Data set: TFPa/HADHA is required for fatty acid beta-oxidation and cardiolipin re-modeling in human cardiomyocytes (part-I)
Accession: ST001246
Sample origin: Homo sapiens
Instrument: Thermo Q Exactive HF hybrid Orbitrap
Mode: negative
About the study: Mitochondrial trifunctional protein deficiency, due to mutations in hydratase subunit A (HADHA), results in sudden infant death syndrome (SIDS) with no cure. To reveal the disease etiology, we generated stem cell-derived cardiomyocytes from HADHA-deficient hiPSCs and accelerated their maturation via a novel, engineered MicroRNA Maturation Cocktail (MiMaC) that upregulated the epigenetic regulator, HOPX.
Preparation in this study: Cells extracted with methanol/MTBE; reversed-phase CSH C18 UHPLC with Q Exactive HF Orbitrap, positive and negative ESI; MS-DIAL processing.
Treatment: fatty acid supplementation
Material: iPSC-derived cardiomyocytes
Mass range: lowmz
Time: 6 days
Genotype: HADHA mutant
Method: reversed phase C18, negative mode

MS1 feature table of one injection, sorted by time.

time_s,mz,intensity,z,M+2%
306,116.9197,1.4e5,-,-
306,465.3270,1.4e5,-,-
306,132.8990,1.3e5,-,-
306,759.5195,1.2e5,-,-
306,533.4065,1.2e5,-,-
306,239.0952,1.2e5,-,-
306,910.5802,1.2e5,-,-
306,367.2441,9.3e5,1,30
306,394.2631,7.4e5,1,-
306,899.6036,7.1e5,1,-
306,159.9746,6.3e5,-,-
306,212.1340,5.5e5,-,-
306,873.5881,5.3e5,1,-
306,489.3952,4.0e5,1,-
306,796.5506,3.9e5,1,-
306,116.9273,3.6e5,-,-
306,130.0399,3.4e5,-,-
306,156.9800,2.6e5,-,-
306,311.1688,2.1e5,-,-
306,122.0348,2.0e5,-,-
306,393.2847,1.9e5,-,-
306,818.5481,1.8e5,-,-
306,256.0830,1.7e5,-,-
306,508.3496,1.7e5,-,-
306,734.5144,1.6e5,-,-
306,481.3308,1.6e5,-,-
306,122.9683,1.5e5,-,-
306,102.9308,1.3e5,-,-
307,106.0398,4.2e5,-,-
307,212.0590,3.5e5,-,-
307,134.0349,2.0e5,-,-
307,116.9333,1.7e5,-,-
307,145.0508,1.4e5,-,-
307,331.2672,1.3e5,-,-
307,114.9350,3.4e5,-,-
308,211.2292,2.1e5,-,-
308,393.2952,2.0e5,-,-
308,136.0505,1.4e5,-,-
308,117.0446,1.2e5,-,-
309,836.5829,6.1e5,1,-
309,202.9868,1.6e5,-,-
309,854.5923,7.1e5,1,16
309,109.0395,3.1e5,-,-
309,302.0886,2.1e5,-,-
309,876.6140,1.7e5,1,-
309,582.5106,1.5e5,-,-
309,568.4946,1.4e5,-,-
309,831.5940,1.2e5,-,-
310,157.0509,1.7e5,-,-
310,159.0666,1.5e5,-,-
310,120.0555,3.8e5,-,-
310,116.0242,1.9e5,-,-
311,812.5832,8.0e5,1,-
311,800.5826,8.0e5,1,-
311,344.1354,6.4e5,1,-
311,786.5658,2.8e5,1,-
311,112.9844,1.5e5,-,-
311,776.5841,1.2e5,-,-
311,672.4986,2.9e5,1,-
311,230.0488,2.2e5,-,-
311,338.1976,1.2e5,-,-
312,493.3597,3.0e5,-,-
312,156.0557,1.4e5,-,-
312,804.5165,3.6e5,1,-
312,212.0934,2.5e5,-,-
312,790.5024,2.2e5,1,-
313,156.9801,1.6e5,-,-
313,255.0727,1.3e5,-,-
313,121.0283,1.2e5,-,-
313,212.0841,8.5e5,-,-
313,822.4401,7.6e5,1,17
314,180.6335,4.6e5,-,-
314,135.0348,1.8e5,-,-
314,907.5641,1.7e5,-,-
314,180.6284,9.5e5,2,-
314,180.8792,4.3e5,-,-
314,785.5103,3.1e5,1,-
314,722.8720,2.9e5,-,-
314,838.5990,2.6e5,1,-
314,180.8843,2.4e5,-,-
314,101.7339,1.4e5,-,-
314,258.2520,1.3e5,-,-
315,584.5018,1.9e5,-,-
315,1054.7897,1.8e5,-,-
315,197.4038,1.2e5,-,-
316,212.0590,4.3e5,-,-
316,715.5754,3.0e5,1,-
316,304.2484,2.0e5,-,-
316,187.3831,5.8e5,-,-
316,567.5109,4.6e5,-,-
316,802.5985,4.3e5,-,-
316,748.1634,4.2e5,-,-
316,854.5904,4.0e5,-,-
316,830.5331,3.9e5,1,-
316,802.5613,3.4e5,1,-
316,866.5922,1.9e5,-,-
317,187.1377,6.5e5,-,-
317,848.4551,6.3e5,1,-
317,811.5259,3.1e5,-,-
317,187.3885,2.9e5,-,-
